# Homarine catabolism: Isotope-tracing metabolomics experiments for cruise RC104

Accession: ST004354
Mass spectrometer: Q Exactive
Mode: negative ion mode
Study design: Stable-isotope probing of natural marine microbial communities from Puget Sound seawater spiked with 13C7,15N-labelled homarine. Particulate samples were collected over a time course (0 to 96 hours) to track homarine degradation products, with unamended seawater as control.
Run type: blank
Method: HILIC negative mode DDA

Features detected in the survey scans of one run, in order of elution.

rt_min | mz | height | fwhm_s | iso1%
23.94 | 144.0403 | 2.4e4 | 15 | -
23.94 | 190.0806 | 2.3e4 | 12 | -
23.94 | 112.9843 | 2.3e4 | 17 | -
23.96 | 117.0292 | 5.8e4 | 11 | -
23.96 | 228.0885 | 5.1e4 | 74 | -
23.96 | 211.2788 | 4.0e4 | 30 | -
23.96 | 204.0771 | 3.2e4 | 31 | -
23.96 | 192.0883 | 2.8e4 | 16 | -
23.96 | 152.0341 | 2.8e4 | 16 | -
23.98 | 226.0729 | 4.4e4 | 17 | -
23.98 | 158.0462 | 3.6e4 | 19 | -
23.98 | 158.0713 | 3.6e4 | 34 | -
23.98 | 155.0353 | 3.1e4 | 21 | -
23.98 | 82.9596 | 3.1e4 | 9 | -
24.00 | 108.0078 | 6.4e4 | 65 | -
24.00 | 117.0291 | 4.5e4 | 6 | -
24.00 | 146.0459 | 4.3e4 | 28 | -
24.00 | 106.0285 | 3.4e4 | 14 | -
24.02 | 151.0376 | 3.8e4 | 24 | -
24.02 | 126.0548 | 3.3e4 | 40 | -
24.02 | 117.0031 | 2.6e4 | 12 | -
24.02 | 200.0669 | 2.2e4 | 8 | -
24.04 | 172.0507 | 7.7e4 | 34 | -
24.04 | 61.0042 | 3.0e4 | 11 | -
24.04 | 229.0726 | 2.9e4 | 19 | -
24.04 | 123.0663 | 2.9e4 | 21 | -
24.04 | 260.0787 | 2.7e4 | 23 | -
24.04 | 85.9903 | 2.4e4 | 11 | -
24.04 | 141.0407 | 2.2e4 | 11 | -
24.04 | 102.0084 | 2.0e4 | 9 | -
24.05 | 214.0726 | 5.4e4 | 20 | -
24.05 | 135.9815 | 2.0e4 | 10 | -
24.08 | 220.0834 | 6.3e4 | 67 | -
24.08 | 95.0318 | 3.1e4 | 9 | -
24.10 | 124.0221 | 5.1e4 | 49 | -
24.10 | 211.0619 | 4.5e4 | 34 | -
24.10 | 151.0331 | 3.8e4 | 33 | -
24.10 | 211.0830 | 3.1e4 | 32 | -
24.10 | 252.0736 | 2.5e4 | 9 | -
24.10 | 186.0412 | 2.3e4 | 7 | -
24.11 | 250.0942 | 2.6e4 | 19 | -
24.11 | 109.0758 | 2.3e4 | 7 | -
24.13 | 157.0108 | 3.2e4 | 22 | -
24.13 | 119.0431 | 2.5e4 | 10 | -
24.15 | 203.0931 | 4.0e4 | 66 | -
24.15 | 107.0602 | 3.3e4 | 24 | -
24.15 | 105.0180 | 3.1e4 | 13 | -
24.15 | 154.0499 | 1.8e4 | 7 | -
24.17 | 99.9877 | 4.9e4 | 58 | -
24.17 | 165.0659 | 4.8e4 | 52 | -
24.17 | 162.0492 | 3.4e4 | 19 | -
24.19 | 117.0445 | 6.2e4 | 45 | -
24.19 | 176.0649 | 5.6e4 | 16 | -
24.19 | 120.0316 | 4.7e4 | 14 | -
24.19 | 115.0029 | 3.7e4 | 18 | -
24.19 | 193.0358 | 3.5e4 | 33 | -
24.19 | 227.0571 | 3.3e4 | 15 | -
24.21 | 159.0400 | 5.6e4 | 31 | -
24.21 | 182.0273 | 3.3e4 | 16 | -
24.21 | 82.0478 | 3.3e4 | 50 | -
24.21 | 204.0771 | 3.1e4 | 14 | -
24.21 | 141.9835 | 2.9e4 | 20 | -
24.21 | 220.0721 | 2.6e4 | 23 | -
24.21 | 224.0672 | 2.6e4 | 7 | -
24.22 | 131.0432 | 4.5e4 | 16 | -
24.22 | 138.0549 | 3.7e4 | 9 | -
24.22 | 124.0585 | 3.7e4 | 42 | -
24.22 | 64.0179 | 3.1e4 | 19 | -
24.24 | 236.0784 | 4.8e4 | 66 | -
24.24 | 110.0364 | 3.9e4 | 28 | -
24.24 | 139.0331 | 3.8e4 | 34 | -
24.24 | 147.0382 | 3.6e4 | 14 | -
24.24 | 61.0024 | 3.2e4 | 17 | -
24.24 | 138.9132 | 3.2e4 | 12 | -
24.24 | 158.0555 | 3.1e4 | 12 | -
24.24 | 145.0145 | 3.0e4 | 9 | -
24.24 | 143.0087 | 2.8e4 | 7 | -
24.24 | 207.9524 | 2.8e4 | 6 | -
24.24 | 73.0394 | 2.7e4 | 12 | -
24.24 | 210.0876 | 2.5e4 | 6 | -
24.24 | 222.0515 | 2.4e4 | 13 | -
24.24 | 231.0517 | 2.2e4 | 8 | -
24.25 | 111.9877 | 5.5e4 | 54 | -
24.25 | 63.9994 | 3.7e4 | 35 | -
24.25 | 152.9825 | 3.2e4 | 9 | -
24.25 | 128.0534 | 2.9e4 | 32 | -
24.25 | 76.0108 | 2.8e4 | 30 | -
24.25 | 161.0539 | 2.3e4 | 8 | -
24.27 | 142.0134 | 5.2e4 | 19 | -
24.27 | 228.0694 | 3.8e4 | 43 | -
24.27 | 70.0285 | 2.9e4 | 18 | -
24.27 | 95.0318 | 2.4e4 | 6 | -
24.30 | 139.0250 | 3.0e4 | 17 | -
24.31 | 131.0450 | 7.6e4 | 40 | -
24.31 | 131.9903 | 5.8e4 | 59 | -
24.31 | 151.0695 | 4.1e4 | 41 | -
24.31 | 226.0728 | 3.9e4 | 14 | -
24.31 | 190.9178 | 3.5e4 | 6 | -
24.31 | 84.9936 | 2.4e4 | 10 | -
24.31 | 142.0327 | 2.3e4 | 5 | -
24.33 | 235.0832 | 6.2e4 | 61 | -
24.33 | 134.9600 | 5.2e4 | 36 | -
24.33 | 175.0252 | 4.8e4 | 73 | -
24.33 | 106.0478 | 4.5e4 | 28 | -
24.33 | 152.0819 | 4.3e4 | 46 | -
24.33 | 109.9983 | 4.2e4 | 17 | -
24.33 | 112.0584 | 3.7e4 | 8 | -
24.33 | 61.0256 | 3.7e4 | 27 | -
24.33 | 158.0460 | 3.6e4 | 5 | -
24.33 | 153.0770 | 3.2e4 | 13 | -
24.34 | 162.0775 | 5.2e4 | 42 | -
24.34 | 85.9983 | 4.1e4 | 50 | -
24.34 | 202.0616 | 3.7e4 | 21 | -
24.34 | 136.9981 | 2.9e4 | 19 | -
24.36 | 145.0244 | 5.0e4 | 42 | -
24.36 | 94.0114 | 4.8e4 | 45 | -
24.36 | 126.0548 | 4.2e4 | 34 | -
24.36 | 144.0403 | 3.6e4 | 17 | -
24.36 | 88.9867 | 3.4e4 | 26 | -
24.36 | 129.0657 | 3.2e4 | 60 | -
24.36 | 71.0237 | 2.8e4 | 18 | -
24.39 | 153.0488 | 4.9e4 | 63 | -
24.39 | 155.0088 | 3.3e4 | 17 | -
24.39 | 127.9978 | 3.0e4 | 7 | -
24.39 | 121.0588 | 2.2e4 | 10 | -
24.39 | 134.0429 | 2.2e4 | 11 | -
24.41 | 211.0619 | 4.6e4 | 15 | -
24.41 | 198.9554 | 3.6e4 | 14 | -
24.41 | 234.0626 | 3.6e4 | 9 | -
24.41 | 106.0034 | 2.8e4 | 27 | -
24.41 | 200.0670 | 2.6e4 | 16 | -
24.42 | 136.0392 | 5.0e4 | 46 | -
24.42 | 161.0822 | 4.9e4 | 77 | -
24.42 | 195.0880 | 4.9e4 | 28 | -
24.42 | 188.9535 | 4.8e4 | 28 | -
24.42 | 132.0304 | 3.0e4 | 12 | -
24.42 | 162.0492 | 3.0e4 | 11 | -
24.44 | 206.0677 | 6.0e4 | 51 | -
24.44 | 114.0377 | 5.1e4 | 50 | -
24.44 | 105.0180 | 4.9e4 | 33 | -
24.44 | 248.0785 | 4.1e4 | 82 | -
24.44 | 237.0624 | 4.0e4 | 53 | -
24.44 | 167.0645 | 3.8e4 | 55 | -
24.44 | 133.0144 | 3.6e4 | 41 | -
24.44 | 280.9052 | 3.4e4 | 8 | -
24.44 | 140.0090 | 3.2e4 | 13 | -
24.46 | 147.0553 | 7.4e4 | 26 | -
24.46 | 77.0132 | 6.6e4 | 39 | -
24.46 | 208.0721 | 6.6e4 | 56 | -
24.46 | 84.0441 | 5.9e4 | 53 | -
24.46 | 93.0193 | 5.5e4 | 34 | -
24.46 | 125.0457 | 5.0e4 | 48 | -
24.46 | 185.0559 | 4.9e4 | 13 | -
24.46 | 173.0558 | 4.6e4 | 19 | -
24.46 | 123.0317 | 3.9e4 | 8 | -
24.46 | 120.0316 | 3.7e4 | 10 | -
24.46 | 105.0319 | 3.6e4 | 6 | -
24.46 | 112.0584 | 3.4e4 | 8 | -
24.46 | 98.0108 | 3.4e4 | 18 | -
24.46 | 214.9331 | 3.3e4 | 9 | -
24.46 | 162.0412 | 3.2e4 | 12 | -
24.46 | 61.0039 | 2.6e4 | 15 | -
24.48 | 225.0624 | 5.0e4 | 42 | -
24.48 | 176.0650 | 5.0e4 | 13 | -
24.48 | 152.0090 | 3.6e4 | 10 | -
24.48 | 246.0993 | 3.6e4 | 20 | -
24.48 | 250.0941 | 3.3e4 | 13 | -
24.48 | 222.0626 | 2.6e4 | 13 | -
24.48 | 253.0575 | 2.4e4 | 7 | -
24.49 | 129.0909 | 4.5e4 | 53 | -
24.49 | 123.0664 | 3.7e4 | 11 | -
24.49 | 211.9119 | 3.4e4 | 6 | -
24.51 | 151.0332 | 3.7e4 | 8 | -
24.51 | 152.0342 | 3.5e4 | 30 | -
24.51 | 146.0462 | 3.3e4 | 19 | -
24.53 | 71.0237 | 4.1e4 | 8 | -
24.53 | 149.0822 | 3.5e4 | 65 | -
24.53 | 234.0991 | 3.1e4 | 37 | -
24.53 | 304.9201 | 2.5e4 | 8 | -
24.54 | 194.0676 | 4.1e4 | 19 | -
24.54 | 119.0476 | 4.0e4 | 54 | -
24.54 | 182.0273 | 3.8e4 | 6 | -
24.54 | 292.9053 | 2.5e4 | 5 | -
24.56 | 125.0537 | 4.4e4 | 81 | -
24.56 | 75.0268 | 3.1e4 | 9 | -
24.58 | 238.9481 | 5.9e4 | 16 | -
24.58 | 121.9984 | 4.1e4 | 15 | -
24.58 | 174.0775 | 4.1e4 | 72 | -
24.58 | 74.0190 | 3.3e4 | 8 | -
24.59 | 164.0819 | 6.2e4 | 63 | -
24.59 | 129.0545 | 5.6e4 | 68 | -
24.59 | 193.0359 | 4.8e4 | 15 | -
24.59 | 162.0412 | 4.6e4 | 9 | -
24.59 | 151.0695 | 3.8e4 | 8 | -
24.61 | 115.0289 | 6.7e4 | 21 | -
24.61 | 119.0602 | 5.0e4 | 99 | -
24.61 | 124.0266 | 4.4e4 | 47 | -
24.61 | 195.0879 | 4.2e4 | 9 | -
24.63 | 184.0719 | 7.3e4 | 39 | -
24.63 | 206.0564 | 6.7e4 | 36 | -
24.63 | 181.0610 | 6.0e4 | 33 | -
24.63 | 126.0661 | 5.7e4 | 34 | -
24.63 | 87.0268 | 5.3e4 | 55 | -
24.63 | 184.0355 | 5.3e4 | 55 | -
24.63 | 142.0498 | 4.8e4 | 26 | -
24.63 | 101.9819 | 4.7e4 | 67 | -
24.63 | 184.0621 | 4.2e4 | 36 | -
24.63 | 155.0088 | 4.2e4 | 8 | -
24.63 | 67.0005 | 3.9e4 | 39 | -
24.63 | 251.0782 | 3.3e4 | 16 | -
24.65 | 148.1120 | 3.8e4 | 12 | -
24.66 | 157.0244 | 7.0e4 | 18 | -
24.66 | 157.1223 | 6.5e4 | 31 | -
24.66 | 188.0457 | 6.2e4 | 26 | -
24.66 | 147.0189 | 6.1e4 | 24 | -
24.66 | 108.0384 | 5.6e4 | 98 | -
24.66 | 70.0285 | 5.1e4 | 19 | -
24.66 | 191.0930 | 4.8e4 | 60 | -
24.66 | 158.0561 | 3.5e4 | 24 | -
24.66 | 109.9983 | 3.5e4 | 10 | -
24.68 | 131.0449 | 8.0e4 | 19 | -
24.68 | 61.0365 | 7.7e4 | 10 | -
24.68 | 185.0460 | 6.0e4 | 24 | -
24.68 | 215.0568 | 5.3e4 | 34 | -
24.69 | 112.0220 | 7.3e4 | 38 | -
24.69 | 179.0453 | 6.5e4 | 29 | -
24.69 | 156.0291 | 5.9e4 | 19 | -
24.69 | 109.0224 | 5.8e4 | 44 | -
24.69 | 211.0831 | 4.5e4 | 4 | -
24.69 | 113.0231 | 4.4e4 | 42 | -
24.71 | 230.9236 | 7.5e4 | 12 | -
24.71 | 160.9532 | 6.4e4 | 43 | -
24.71 | 98.0427 | 5.2e4 | 42 | -
24.71 | 204.0520 | 5.0e4 | 30 | -
24.73 | 183.0402 | 6.2e4 | 21 | -
24.73 | 288.9198 | 5.8e4 | 5 | -
24.73 | 115.0024 | 4.3e4 | 24 | -
24.75 | 114.0548 | 6.2e4 | 10 | -
24.75 | 89.0343 | 5.9e4 | 36 | -
24.75 | 174.0412 | 5.8e4 | 25 | -
24.75 | 141.0488 | 3.9e4 | 36 | -
24.77 | 164.0568 | 4.6e4 | 33 | -
24.78 | 288.8865 | 6.1e4 | 14 | -
24.78 | 220.9500 | 5.7e4 | 12 | -
24.80 | 233.0674 | 6.1e4 | 31 | -
24.80 | 151.9566 | 5.7e4 | 8 | -
24.81 | 251.4208 | 6.7e4 | 5 | -
24.81 | 165.0489 | 5.6e4 | 39 | -
24.81 | 142.0498 | 4.1e4 | 7 | -
24.83 | 199.0618 | 6.7e4 | 67 | -
24.83 | 354.8917 | 6.1e4 | 12 | -
24.83 | 162.0492 | 4.9e4 | 7 | -
24.83 | 200.9565 | 4.3e4 | 10 | -
24.85 | 125.0708 | 7.2e4 | 71 | -
24.85 | 158.9553 | 6.7e4 | 64 | -
24.88 | 92.0492 | 7.0e4 | 48 | -
24.89 | 284.4068 | 7.6e4 | 10 | -
24.89 | 61.0358 | 7.4e4 | 20 | -
24.89 | 120.0272 | 5.8e4 | 50 | -
24.89 | 270.9423 | 5.7e4 | 7 | -
24.89 | 173.0824 | 5.7e4 | 5 | -
24.89 | 167.0645 | 4.9e4 | 8 | -
24.91 | 128.0089 | 7.3e4 | 16 | -
